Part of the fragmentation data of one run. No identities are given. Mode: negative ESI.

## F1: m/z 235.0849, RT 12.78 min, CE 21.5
Vs (50-100%): 71.040, 90.932, 145.016, 146.959. S (15-50%): 67.893, 71.035, 71.044, 71.047, 71.083, 78.049, 90.906, 103.919.

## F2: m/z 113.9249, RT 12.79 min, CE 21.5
Vs (50-100%): 68.994, 113.925. S (15-50%): 69.998. M (4-15%): 97.930.

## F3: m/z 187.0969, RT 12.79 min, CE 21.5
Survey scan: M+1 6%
Vs (50-100%): 187.097. S (15-50%): 125.096. M (4-15%): 142.897, 143.898, 158.892, 159.893. W (0-4%): 59.012, 126.099, 165.154.

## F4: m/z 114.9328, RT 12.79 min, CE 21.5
Vs (50-100%): 99.924, 114.933. S (15-50%): 68.994. M (4-15%): 97.930.

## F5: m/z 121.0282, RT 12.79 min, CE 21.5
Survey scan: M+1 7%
Vs (50-100%): 121.028. M (4-15%): 94.029. W (0-4%): 83.931.

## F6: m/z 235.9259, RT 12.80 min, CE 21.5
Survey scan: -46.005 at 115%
Vs (50-100%): 176.025, 178.040. S (15-50%): 91.930, 103.919, 174.009. M (4-15%): 55.972, 90.048.

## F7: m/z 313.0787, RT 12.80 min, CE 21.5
Vs (50-100%): 75.007, 91.021. M (4-15%): 53.001, 100.890, 255.234.

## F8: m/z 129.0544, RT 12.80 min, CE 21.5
Vs (50-100%): 85.028, 99.924, 129.054. S (15-50%): 92.027.

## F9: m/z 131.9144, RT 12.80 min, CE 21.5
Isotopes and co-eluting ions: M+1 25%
Vs (50-100%): 115.919. M (4-15%): 99.924, 100.932.

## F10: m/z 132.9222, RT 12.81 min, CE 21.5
Vs (50-100%): 115.919. S (15-50%): 132.922. M (4-15%): 100.932, 116.920.

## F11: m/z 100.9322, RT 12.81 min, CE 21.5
Vs (50-100%): 100.932. S (15-50%): 99.924, 100.925. W (0-4%): 100.898, 100.964.

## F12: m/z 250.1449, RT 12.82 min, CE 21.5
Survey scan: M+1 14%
Vs (50-100%): 250.145. M (4-15%): 71.036. W (0-4%): 54.935, 103.919, 134.986, 194.827.

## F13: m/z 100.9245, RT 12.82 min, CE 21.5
Vs (50-100%): 100.932. S (15-50%): 99.924, 100.925. W (0-4%): 100.900, 100.967.

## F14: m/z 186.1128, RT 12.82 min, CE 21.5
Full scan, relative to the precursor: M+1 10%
Vs (50-100%): 186.113. S (15-50%): 125.096. M (4-15%): 142.897, 158.892.

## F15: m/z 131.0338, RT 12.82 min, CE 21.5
Vs (50-100%): 113.925. S (15-50%): 87.044, 99.924, 131.034. M (4-15%): 68.037, 85.064, 98.938, 113.023, 126.833.

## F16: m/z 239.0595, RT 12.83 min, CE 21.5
Vs (50-100%): 223.028. S (15-50%): 71.036, 195.138. M (4-15%): 71.041, 71.044.

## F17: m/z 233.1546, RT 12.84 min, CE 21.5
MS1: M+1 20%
Vs (50-100%): 233.154. W (0-4%): 103.923, 144.951, 188.942.

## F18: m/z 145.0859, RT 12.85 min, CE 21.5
Vs (50-100%): 115.919. S (15-50%): 100.932. M (4-15%): 99.924, 101.059, 101.932, 116.920, 116.927.

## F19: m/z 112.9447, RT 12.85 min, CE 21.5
Vs (50-100%): 68.994.

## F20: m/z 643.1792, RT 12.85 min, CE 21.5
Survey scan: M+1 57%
Vs (50-100%): 158.975. S (15-50%): 115.919. M (4-15%): 100.932, 533.715.

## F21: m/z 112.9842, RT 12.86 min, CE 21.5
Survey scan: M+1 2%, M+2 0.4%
Vs (50-100%): 68.994. M (4-15%): 112.984.

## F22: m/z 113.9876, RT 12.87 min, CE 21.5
Vs (50-100%): 68.994, 69.998. S (15-50%): 97.930, 113.987.

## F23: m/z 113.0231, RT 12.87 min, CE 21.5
Vs (50-100%): 68.994.

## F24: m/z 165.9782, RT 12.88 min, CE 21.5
Vs (50-100%): 165.978. S (15-50%): 70.893. W (0-4%): 70.896.

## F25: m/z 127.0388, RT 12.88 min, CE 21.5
Vs (50-100%): 70.717. S (15-50%): 60.190, 77.188, 83.049, 127.039.

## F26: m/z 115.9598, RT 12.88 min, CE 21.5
Vs (50-100%): 99.924. M (4-15%): 71.037, 115.961.

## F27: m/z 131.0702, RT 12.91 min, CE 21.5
Vs (50-100%): 113.925. S (15-50%): 87.044, 99.924, 131.070. M (4-15%): 85.064, 98.938.

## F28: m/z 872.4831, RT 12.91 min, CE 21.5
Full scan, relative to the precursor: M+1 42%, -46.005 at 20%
Vs (50-100%): 115.919, 144.922. S (15-50%): 100.932, 144.958. M (4-15%): 232.767, 294.013, 381.180, 385.951, 387.222, 466.157, 576.227.

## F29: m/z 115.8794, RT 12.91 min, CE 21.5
Vs (50-100%): 99.924. M (4-15%): 71.036, 115.878.

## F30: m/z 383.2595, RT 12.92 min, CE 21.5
Vs (50-100%): 383.263. M (4-15%): 337.350.

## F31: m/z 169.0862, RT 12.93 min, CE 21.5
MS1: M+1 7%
Vs (50-100%): 125.096. S (15-50%): 70.044, 169.086. M (4-15%): 70.049, 71.049, 97.065, 122.901, 125.060.

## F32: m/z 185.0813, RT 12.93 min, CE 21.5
Vs (50-100%): 141.091, 156.894, 185.081. S (15-50%): 71.012, 123.081, 125.096, 140.899. M (4-15%): 106.100, 113.059, 124.074.

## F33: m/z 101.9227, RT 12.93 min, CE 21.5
Vs (50-100%): 99.924, 101.923. M (4-15%): 57.033.

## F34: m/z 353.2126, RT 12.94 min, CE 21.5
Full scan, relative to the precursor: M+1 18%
Vs (50-100%): 353.212. S (15-50%): 71.037. M (4-15%): 61.978, 71.042, 71.045, 182.005.

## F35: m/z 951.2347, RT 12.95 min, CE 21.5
Vs (50-100%): 91.021, 165.040. S (15-50%): 223.028, 239.059. M (4-15%): 74.989, 149.008, 297.047, 313.079.

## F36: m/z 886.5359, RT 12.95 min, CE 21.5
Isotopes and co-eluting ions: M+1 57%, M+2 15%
Vs (50-100%): 158.974. S (15-50%): 100.932, 115.919.

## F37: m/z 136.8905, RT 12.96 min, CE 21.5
Vs (50-100%): 136.891. S (15-50%): 93.033. M (4-15%): 71.038, 71.042. W (0-4%): 50.963, 71.045, 90.967, 123.881.

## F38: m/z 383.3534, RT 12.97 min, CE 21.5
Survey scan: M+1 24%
Vs (50-100%): 383.353. M (4-15%): 383.264. W (0-4%): 383.456.

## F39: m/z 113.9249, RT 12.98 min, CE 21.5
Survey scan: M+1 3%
Vs (50-100%): 113.925. S (15-50%): 68.994, 69.998. M (4-15%): 97.930. W (0-4%): 70.028.

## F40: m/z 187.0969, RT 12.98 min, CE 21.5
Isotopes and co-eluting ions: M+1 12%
Vs (50-100%): 187.097. S (15-50%): 125.096. M (4-15%): 143.898, 158.892, 159.893. W (0-4%): 116.927, 126.098, 142.898, 169.086.

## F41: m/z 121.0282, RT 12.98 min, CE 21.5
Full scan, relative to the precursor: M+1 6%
Vs (50-100%): 121.028. M (4-15%): 70.670, 70.674, 94.028. W (0-4%): 78.270.

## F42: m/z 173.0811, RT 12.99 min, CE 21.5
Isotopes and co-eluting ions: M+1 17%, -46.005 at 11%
Vs (50-100%): 111.080, 173.081. M (4-15%): 59.012, 115.919, 116.928, 127.112, 129.091. W (0-4%): 70.877, 93.989.

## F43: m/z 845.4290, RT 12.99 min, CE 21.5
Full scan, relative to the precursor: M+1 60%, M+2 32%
Vs (50-100%): 845.428. M (4-15%): 70.022, 93.940, 754.386, 809.402, 827.415. W (0-4%): 70.018, 114.952, 115.919, 116.927, 172.954, 236.926, 366.970, 490.892, 571.180, 678.158, 680.194, 797.396.

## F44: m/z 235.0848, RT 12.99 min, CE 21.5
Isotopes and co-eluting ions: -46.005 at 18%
Vs (50-100%): 145.016, 146.958. S (15-50%): 55.979, 90.932, 176.025, 178.040.

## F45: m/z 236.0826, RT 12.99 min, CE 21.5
Vs (50-100%): 176.025, 178.040. S (15-50%): 71.036, 71.042, 71.045, 87.924, 91.930, 103.919, 174.009, 236.084. M (4-15%): 63.959, 69.941, 94.010, 213.886.

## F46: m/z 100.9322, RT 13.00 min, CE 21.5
Vs (50-100%): 100.932. W (0-4%): 83.930.

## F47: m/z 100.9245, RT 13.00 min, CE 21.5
Vs (50-100%): 100.925. M (4-15%): 69.908, 69.912. W (0-4%): 64.955.

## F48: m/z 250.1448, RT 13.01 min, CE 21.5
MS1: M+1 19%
Vs (50-100%): 250.145. W (0-4%): 51.942, 82.032, 103.919, 123.945.

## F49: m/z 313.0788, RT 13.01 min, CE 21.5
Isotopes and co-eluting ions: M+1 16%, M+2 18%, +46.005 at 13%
Vs (50-100%): 75.007, 91.021. M (4-15%): 102.002, 212.782, 255.234, 274.868.

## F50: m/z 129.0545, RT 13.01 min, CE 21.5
Vs (50-100%): 70.013, 85.028. S (15-50%): 70.017, 72.912, 99.924, 129.054. M (4-15%): 84.937.

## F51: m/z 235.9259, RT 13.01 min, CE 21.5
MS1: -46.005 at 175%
Vs (50-100%): 176.025, 178.040. S (15-50%): 91.930, 103.919, 174.009. M (4-15%): 75.003, 93.873, 107.926, 200.832.

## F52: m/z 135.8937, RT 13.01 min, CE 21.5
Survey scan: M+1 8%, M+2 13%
Vs (50-100%): 135.894. S (15-50%): 70.498. M (4-15%): 93.033. W (0-4%): 56.210, 92.475.

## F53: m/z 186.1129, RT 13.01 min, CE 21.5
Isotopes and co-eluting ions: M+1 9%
Vs (50-100%): 125.096, 186.113. M (4-15%): 158.892. W (0-4%): 116.096, 161.001.

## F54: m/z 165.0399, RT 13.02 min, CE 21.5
Vs (50-100%): 149.008, 165.040. S (15-50%): 121.028. M (4-15%): 121.065, 124.998.

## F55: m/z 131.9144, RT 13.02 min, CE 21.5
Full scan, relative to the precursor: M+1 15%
Vs (50-100%): 115.919. M (4-15%): 99.924, 100.932.

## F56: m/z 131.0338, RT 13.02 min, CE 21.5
Vs (50-100%): 87.044, 113.925. S (15-50%): 71.039, 71.043, 85.064, 99.924, 131.034. M (4-15%): 52.986, 53.941, 71.034, 73.994, 113.023.

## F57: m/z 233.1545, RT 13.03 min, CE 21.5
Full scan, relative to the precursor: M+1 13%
Vs (50-100%): 233.154. W (0-4%): 62.025, 136.033, 188.809, 188.941.

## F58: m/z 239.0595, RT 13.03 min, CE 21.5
Vs (50-100%): 223.028. S (15-50%): 195.138. M (4-15%): 74.008, 185.227, 189.206, 195.123.

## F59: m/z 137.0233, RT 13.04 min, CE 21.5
Vs (50-100%): 93.033, 137.023. M (4-15%): 88.087.

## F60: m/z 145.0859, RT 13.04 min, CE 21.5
Vs (50-100%): 115.919. S (15-50%): 100.932. M (4-15%): 83.049, 99.924, 101.059, 116.920, 145.086.

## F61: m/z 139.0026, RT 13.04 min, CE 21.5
Vs (50-100%): 71.036, 71.040, 111.007, 139.003. S (15-50%): 71.043, 112.040.

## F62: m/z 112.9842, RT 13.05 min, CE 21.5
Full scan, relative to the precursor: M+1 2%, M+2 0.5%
Vs (50-100%): 68.994. M (4-15%): 112.984.

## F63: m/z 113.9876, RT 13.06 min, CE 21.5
Vs (50-100%): 68.994, 69.998. S (15-50%): 97.930, 113.988. M (4-15%): 70.028.

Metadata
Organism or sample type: Solanum lycopersicum
Mass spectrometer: Thermo Q Exactive Plus Orbitrap
Extract: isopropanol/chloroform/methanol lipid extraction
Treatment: control (no waterlogging)
Strain: Moneymaker
Material: roots
Method: C30 reversed phase, negative mode
Dataset: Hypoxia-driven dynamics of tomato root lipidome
